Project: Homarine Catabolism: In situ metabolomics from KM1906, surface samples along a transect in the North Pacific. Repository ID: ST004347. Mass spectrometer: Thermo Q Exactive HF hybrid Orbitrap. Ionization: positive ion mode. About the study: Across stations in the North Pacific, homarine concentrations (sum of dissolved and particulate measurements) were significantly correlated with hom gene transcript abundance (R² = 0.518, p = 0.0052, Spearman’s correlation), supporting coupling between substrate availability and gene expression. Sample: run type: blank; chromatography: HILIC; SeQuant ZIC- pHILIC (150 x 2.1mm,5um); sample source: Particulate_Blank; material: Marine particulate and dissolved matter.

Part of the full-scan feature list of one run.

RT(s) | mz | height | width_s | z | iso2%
1100 | 95.050 | 2.0e5 | 5 | - | -
1105 | 95.050 | 1.9e5 | 8 | - | -
1107 | 95.044 | 4.3e5 | 103 | - | -
1110 | 112.062 | 2.3e5 | 14 | - | -
1110 | 102.022 | 4.5e5 | 264 | - | -
1110 | 119.069 | 2.0e5 | 236 | - | -
1129 | 114.559 | 1.4e5 | 73 | - | -
1133 | 118.087 | 8.7e5 | 121 | - | -
1136 | 184.029 | 2.6e5 | 7 | - | -
1138 | 75.056 | 4.5e5 | 87 | - | -
1138 | 88.076 | 2.9e5 | 71 | - | -
1139 | 122.007 | 4.5e5 | 100 | - | -
1139 | 61.040 | 6.2e5 | 12 | - | -
1139 | 60.045 | 5.8e5 | 14 | - | -
1143 | 62.061 | 3.3e5 | 42 | - | -
1145 | 102.022 | 4.3e5 | 5 | - | -
1153 | 95.050 | 2.5e5 | 37 | - | -
1155 | 60.045 | 6.0e5 | 15 | - | -
1155 | 97.992 | 4.2e5 | 65 | - | -
1159 | 101.026 | 3.2e5 | 3 | - | -
1159 | 88.076 | 2.7e5 | 34 | - | -
1163 | 60.045 | 6.3e5 | 16 | 1 | -
1168 | 104.071 | 4.2e5 | 27 | 1 | -
1172 | 95.050 | 2.6e5 | 9 | - | -
1173 | 102.022 | 4.8e5 | 39 | - | -
1173 | 104.071 | 4.0e5 | 22 | - | -
1175 | 61.040 | 7.1e5 | 54 | - | -
1176 | 60.045 | 6.3e5 | 12 | - | -
1182 | 82.538 | 4.5e5 | 102 | - | -
1182 | 95.050 | 2.7e5 | 21 | - | -
1183 | 122.007 | 5.0e5 | 71 | - | -
1183 | 118.035 | 4.1e5 | 94 | - | -
1189 | 75.056 | 4.4e5 | 62 | - | -
1194 | 104.071 | 3.9e5 | 5 | - | -
1197 | 82.538 | 4.2e5 | 15 | - | -
1205 | 61.040 | 6.7e5 | 8 | - | -
1206 | 60.045 | 6.4e5 | 24 | - | -
1209 | 61.040 | 7.2e5 | 8 | - | -
1210 | 82.538 | 4.3e5 | 12 | - | -
1210 | 95.050 | 2.7e5 | 21 | 1 | -
